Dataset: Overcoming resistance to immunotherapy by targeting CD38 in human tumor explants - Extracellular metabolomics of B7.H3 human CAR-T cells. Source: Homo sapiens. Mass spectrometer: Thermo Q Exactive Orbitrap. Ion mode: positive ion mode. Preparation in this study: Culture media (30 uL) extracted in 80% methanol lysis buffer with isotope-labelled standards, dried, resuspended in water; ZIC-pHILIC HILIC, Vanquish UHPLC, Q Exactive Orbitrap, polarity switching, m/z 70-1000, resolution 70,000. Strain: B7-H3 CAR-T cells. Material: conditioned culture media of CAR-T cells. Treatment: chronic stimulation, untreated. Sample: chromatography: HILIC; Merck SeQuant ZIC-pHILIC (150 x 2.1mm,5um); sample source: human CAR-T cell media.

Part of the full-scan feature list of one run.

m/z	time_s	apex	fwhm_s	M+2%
228.196	397	9.3e5	60	-
307.076	397	6.0e5	18	-
126.055	397	5.0e5	59	-
159.077	398	2.8e6	14	-
186.096	398	8.9e5	32	-
189.087	398	6.9e5	31	-
302.152	398	4.5e5	15	-
168.138	398	4.4e5	58	-
128.107	398	4.2e5	75	-
245.066	398	3.2e5	32	-
160.097	401	9.4e5	16	-
178.108	401	5.5e5	15	-
168.066	401	3.7e5	57	-
269.124	402	7.2e5	27	-
111.055	402	5.3e5	36	-
392.288	402	3.8e5	59	-
264.108	403	6.8e5	14	-
263.076	403	6.8e5	59	-
172.133	405	2.0e6	58	-
239.139	405	2.0e6	57	-
114.091	405	1.5e6	59	-
213.099	405	1.4e6	63	-
234.077	405	1.3e6	42	-
210.160	405	1.3e6	15	-
186.160	405	1.1e6	40	-
119.082	405	9.7e5	29	-
261.108	405	8.9e5	55	-
137.071	405	8.8e5	31	-
286.105	405	7.1e5	15	-
199.072	405	6.2e5	25	-
177.087	405	5.6e5	13	-
142.050	405	5.1e5	39	-
154.086	405	4.9e5	19	-
129.066	405	4.3e5	16	-
261.121	405	4.2e5	38	-
155.107	405	3.9e5	37	-
109.101	405	3.6e5	44	-
166.098	407	9.2e5	28	-
146.981	407	5.2e5	44	-
222.088	407	4.3e5	23	-
145.072	407	4.3e5	12	-
243.060	408	4.5e5	15	-
190.013	408	4.0e5	15	-
174.039	409	1.7e6	14	-
158.154	409	1.6e6	21	-
237.087	409	1.0e6	21	-
509.219	409	9.1e5	15	-
276.090	409	8.0e5	27	-
205.104	409	7.3e5	12	-
236.055	409	5.1e5	19	-
267.059	409	3.9e5	17	-
200.053	409	3.8e5	12	-
134.081	410	1.3e6	17	-
172.116	410	4.9e5	73	-
146.045	411	6.4e5	13	-
188.056	413	4.1e5	13	-
158.081	416	2.5e6	24	-
74.024	416	1.2e6	15	-
203.139	416	1.0e6	15	-
267.145	416	5.0e5	16	-
202.119	417	2.4e6	21	-
158.118	417	2.1e6	22	-
233.113	417	9.0e5	16	-
162.113	417	8.2e5	15	-
309.127	417	5.1e5	5	-
687.215	417	4.9e5	17	-
199.058	417	3.8e5	22	-
195.038	418	1.8e6	12	-
116.107	418	7.6e5	9	-
173.056	419	2.0e6	9	-
107.967	419	7.0e5	23	-
333.090	419	4.8e5	14	-
275.124	420	1.3e6	10	-
168.077	420	1.0e6	12	-
144.102	420	8.8e5	22	-
303.118	420	4.7e5	12	-
241.118	420	4.6e5	12	-
225.135	420	3.8e5	12	-
125.035	420	3.5e5	9	-
174.076	420	3.2e5	60	-
245.077	422	1.8e6	34	-
155.082	422	1.5e6	44	-
201.040	422	5.4e5	12	-
313.139	422	5.1e5	14	-
214.083	422	5.0e5	9	-
413.142	422	4.6e5	9	-
290.134	422	4.5e5	7	-
349.140	422	3.4e5	17	-
219.098	423	1.9e6	8	-
165.051	423	1.8e6	36	-
241.079	423	5.6e5	13	-
328.160	423	5.2e5	8	-
227.103	424	1.2e6	10	-
258.991	424	4.8e5	27	-
181.029	424	3.7e5	32	-
216.087	424	3.4e5	16	-
344.181	424	3.2e5	7	-
367.150	425	2.2e6	19	-
384.113	425	6.4e5	7	-
181.053	425	5.3e5	8	-
234.134	425	4.8e5	10	-
358.125	425	4.7e5	15	-
331.064	425	3.7e5	9	-
201.074	425	3.5e5	7	-
167.049	425	3.2e5	29	-
73.084	426	2.3e6	6	-
244.118	426	1.1e6	10	-
216.123	426	1.0e6	12	-
325.038	426	8.3e5	7	-
142.134	426	4.5e5	28	-
398.141	426	4.3e5	8	-
174.014	427	2.7e6	7	-
118.082	427	2.2e6	7	-
302.121	427	2.1e6	7	-
303.056	427	8.1e5	7	-
410.104	427	7.1e5	5	-
187.071	427	6.7e5	10	-
311.146	427	5.2e5	6	-
118.071	427	4.3e5	9	-
272.135	427	3.8e5	8	-
211.069	427	3.8e5	6	-
341.083	427	3.7e5	6	-
72.083	427	3.4e5	9	-
141.066	429	2.6e6	7	-
119.016	429	2.2e6	17	-
192.074	429	1.5e6	8	-
118.080	429	1.0e6	11	-
259.092	429	7.0e5	8	-
289.090	429	6.0e5	6	-
198.076	429	5.2e5	7	-
169.059	429	5.0e5	5	-
253.067	429	4.5e5	8	-
152.032	429	4.4e5	6	-
170.151	429	4.4e5	10	-
286.033	429	4.4e5	11	-
220.082	429	4.3e5	9	-
192.087	429	4.3e5	7	-
96.068	429	3.7e5	10	-
355.054	429	3.7e5	7	-
307.115	429	3.6e5	7	-
274.140	429	3.3e5	15	-
201.087	430	2.6e6	9	-
257.077	430	2.5e6	8	-
143.082	430	1.8e6	14	-
295.129	430	1.6e6	7	-
109.040	430	1.4e6	6	-
275.087	430	1.2e6	36	-
118.120	430	1.0e6	7	-
231.111	430	9.7e5	7	-
154.050	430	9.7e5	7	-
242.113	430	9.5e5	13	-
198.088	430	9.3e5	24	-
144.066	430	9.3e5	9	-
162.076	430	8.1e5	9	-
160.097	430	7.2e5	7	-
70.065	430	7.0e5	5	-
353.118	430	6.5e5	11	-
136.043	430	6.3e5	16	-
344.134	430	6.2e5	8	-
212.103	430	5.8e5	7	-
184.072	430	5.2e5	8	-
284.113	430	4.8e5	7	-
188.092	430	4.7e5	14	-
112.039	430	4.2e5	11	-
607.102	430	4.1e5	6	-
125.084	430	3.9e5	7	-
369.112	430	3.9e5	9	-
347.091	430	3.7e5	7	-
110.071	430	3.2e5	9	-
286.103	430	3.2e5	8	-
171.090	431	3.0e6	10	-
163.042	431	1.7e6	9	-
395.097	431	1.5e6	7	-
129.066	431	1.2e6	7	-
147.077	431	1.2e6	7	-
184.108	431	5.9e5	11	-
258.109	431	5.6e5	7	-
397.093	431	5.5e5	8	-
356.218	431	5.3e5	20	-
174.088	431	3.9e5	9	-
159.113	432	2.1e6	11	-
84.044	432	1.8e6	18	-
180.069	432	1.8e6	7	-
109.076	432	1.3e6	10	-
126.103	432	9.4e5	10	-
132.066	432	6.0e5	7	-
216.098	432	5.7e5	14	-
169.134	432	5.1e5	18	-
276.071	432	4.7e5	10	-
73.078	432	4.5e5	8	-
343.091	432	3.6e5	5	-
210.124	432	3.3e5	14	-
152.082	432	3.3e5	7	-
96.081	433	2.0e6	10	-
170.118	433	1.4e6	14	-
232.118	433	1.2e6	13	-
283.117	433	9.7e5	9	-
123.097	433	9.4e5	8	-
227.114	433	9.1e5	9	-
267.123	433	8.5e5	9	-
194.067	433	7.2e5	7	-
187.144	433	6.7e5	53	-
215.103	433	5.6e5	13	-
95.060	433	4.2e5	65	-
156.102	434	3.3e6	14	-
146.081	434	1.3e6	13	-
239.064	434	1.2e6	9	-
103.039	434	1.0e6	9	-
303.082	434	9.9e5	10	-
242.102	434	9.7e5	11	-
194.048	434	7.8e5	15	-
214.119	434	6.2e5	15	-
118.095	434	5.9e5	11	-
214.108	434	5.7e5	11	-
80.050	434	5.6e5	9	-
145.097	434	3.7e5	13	-
88.039	434	3.2e5	11	-
300.105	435	1.6e6	13	-
181.061	435	1.1e6	9	-
151.050	435	7.9e5	10	-
382.097	435	6.7e5	9	-
304.120	435	4.1e5	7	-
321.055	435	4.1e5	8	-
261.109	435	4.0e5	8	-
205.082	435	3.7e5	11	-
245.150	437	2.0e6	17	-
224.039	437	6.7e5	15	-
187.108	437	5.6e5	16	-
169.061	437	4.0e5	15	-
85.028	438	6.7e5	11	-
245.124	439	2.5e6	26	-
236.998	439	3.4e5	13	-
157.097	440	2.8e6	20	-
221.092	440	6.8e5	23	-
116.077	441	3.1e6	11	-
116.062	441	1.7e6	11	-
116.084	441	1.5e6	11	-
231.076	441	6.6e5	10	-
160.035	442	1.4e6	13	-
327.158	442	9.7e5	21	-
231.134	443	8.6e5	13	-
121.081	445	3.1e6	15	-
75.076	445	3.0e6	17	-
121.088	445	5.1e5	17	-
310.176	445	4.7e5	26	-
71.062	445	4.0e5	6	-
117.077	446	1.3e6	14	-
381.137	446	6.3e5	13	-
230.085	446	5.7e5	20	-
126.092	446	4.0e5	13	-
187.225	446	4.0e5	97	-
122.080	447	1.3e6	13	-
116.080	448	1.3e6	10	-
144.102	448	1.2e6	12	-
116.085	448	1.1e6	13	-
123.040	448	5.1e5	16	-
354.202	448	4.2e5	22	-
175.071	449	4.9e5	18	-
116.039	450	1.3e6	12	-
257.077	450	1.2e6	16	-
211.072	450	4.6e5	15	-
292.141	450	3.5e5	64	-
118.065	452	3.0e6	5	-
378.140	452	1.9e6	10	-
257.124	452	8.5e5	24	-
182.092	453	2.0e6	17	-
269.074	453	7.0e5	7	-
279.059	453	6.5e5	8	-
289.073	453	3.5e5	21	-
182.072	454	2.2e6	9	-
226.045	454	1.5e6	14	-
203.103	454	1.3e6	18	-
184.060	454	9.9e5	16	-
304.103	454	6.0e5	22	-
218.102	454	5.8e5	36	-
211.106	454	3.9e5	15	-
104.071	455	3.4e6	6	-
264.079	455	1.6e6	23	-
212.103	455	1.3e6	18	-
285.058	455	1.3e6	20	-
113.035	455	7.2e5	8	-
169.061	455	6.4e5	25	-
109.065	455	3.6e5	17	-
169.134	455	3.5e5	10	-
217.118	455	3.5e5	10	-
137.082	455	3.3e5	8	-
83.060	456	3.1e6	9	-
182.090	456	2.7e6	10	-
183.078	456	1.5e6	14	-
182.015	456	8.6e5	9	-
182.067	456	6.1e5	10	-
160.076	456	5.5e5	14	-
366.116	457	1.8e6	13	-
137.060	457	1.8e6	14	-
107.049	457	1.0e6	12	-
103.054	457	7.9e5	13	-
160.108	457	4.6e5	12	-
288.203	457	4.5e5	14	-
613.085	457	4.4e5	18	-
281.113	457	4.3e5	20	-
301.032	457	3.4e5	8	-
130.068	458	2.8e6	13	-
444.150	458	2.8e6	14	-
191.105	458	2.5e6	13	-
597.113	458	2.3e6	16	-
127.076	458	1.8e6	14	-
223.108	458	1.3e6	15	-
156.074	458	1.2e6	14	-
206.081	458	9.1e5	14	-
95.049	458	8.5e5	13	-
170.085	458	7.0e5	6	-
144.096	458	6.2e5	9	-
188.071	458	5.5e5	31	-
173.082	458	4.8e5	14	-
109.076	458	4.5e5	18	-
303.082	458	4.1e5	14	-
219.134	458	3.8e5	12	-
191.111	458	3.6e5	21	-
91.054	460	1.1e6	14	-
171.090	460	1.0e6	20	-
170.099	460	6.4e5	10	-
242.150	460	5.0e5	13	-
186.149	460	4.9e5	53	-
154.050	460	4.8e5	25	-
260.059	460	4.2e5	14	-
260.124	460	4.1e5	28	-
286.103	460	3.5e5	30	-
619.093	460	3.3e5	22	-
126.103	461	1.4e6	14	-
164.071	461	7.5e5	14	-
184.072	461	5.3e5	23	-
153.066	462	6.8e5	18	-
230.066	462	4.5e5	24	-
599.109	462	3.3e5	18	-
150.076	463	1.6e6	17	-
115.039	463	1.4e6	18	-
202.119	463	1.1e6	17	-
100.076	463	1.0e6	14	-
246.069	463	6.6e5	20	-
170.100	463	6.1e5	7	-
416.095	463	4.2e5	18	-
674.306	463	3.8e5	9	-
367.050	464	6.1e5	20	-
171.077	465	2.7e6	15	-
90.055	465	1.5e6	26	-
392.288	465	3.8e5	77	-
420.213	465	3.6e5	16	-
210.087	465	3.4e5	73	-
268.093	465	3.3e5	20	-
247.129	467	5.7e5	25	-
164.067	467	3.6e5	62	-
236.014	468	2.2e6	39	-
144.982	468	1.2e6	32	-
449.039	468	5.0e5	13	-
109.101	468	4.6e5	63	-
137.071	468	4.3e5	45	-
162.105	469	2.0e6	12	-
204.160	469	7.5e5	13	-
146.980	469	5.2e5	37	-
164.092	469	3.2e5	37	-
207.124	469	3.2e5	22	-
190.108	470	2.0e6	69	-
291.119	470	7.8e5	15	-
308.113	470	4.0e5	25	-
180.069	470	3.9e5	16	-
227.103	470	3.6e5	53	-
155.107	470	3.5e5	68	-
161.092	471	2.8e6	13	-
187.071	471	2.3e6	26	-
163.110	471	1.6e6	10	-
144.066	471	1.3e6	23	-
156.066	471	1.1e6	31	-
229.093	471	9.9e5	13	-
168.138	471	6.0e5	13	-
102.091	471	5.9e5	12	-
123.055	471	5.4e5	64	-
202.180	471	4.8e5	55	-
154.057	471	4.2e5	8	-
103.039	471	4.0e5	8	-
112.112	471	3.2e5	77	-
153.041	471	3.2e5	28	-
128.954	471	3.2e5	18	-
124.087	472	3.0e6	52	-
320.073	472	1.0e6	12	-
259.140	472	9.8e5	14	-
175.118	472	9.5e5	40	-
198.076	472	8.3e5	15	-
206.102	472	6.7e5	12	-
138.055	472	6.1e5	22	-
726.336	472	5.8e5	20	-
126.066	472	3.4e5	69	-
150.058	473	2.8e6	32	-
231.098	473	2.1e6	81	-
162.118	473	1.8e6	14	-
350.162	473	1.1e6	8	-
251.075	473	1.1e6	12	-
162.169	473	6.8e5	13	-
385.004	473	5.8e5	24	-
212.067	473	5.8e5	14	-
162.126	473	4.2e5	14	-
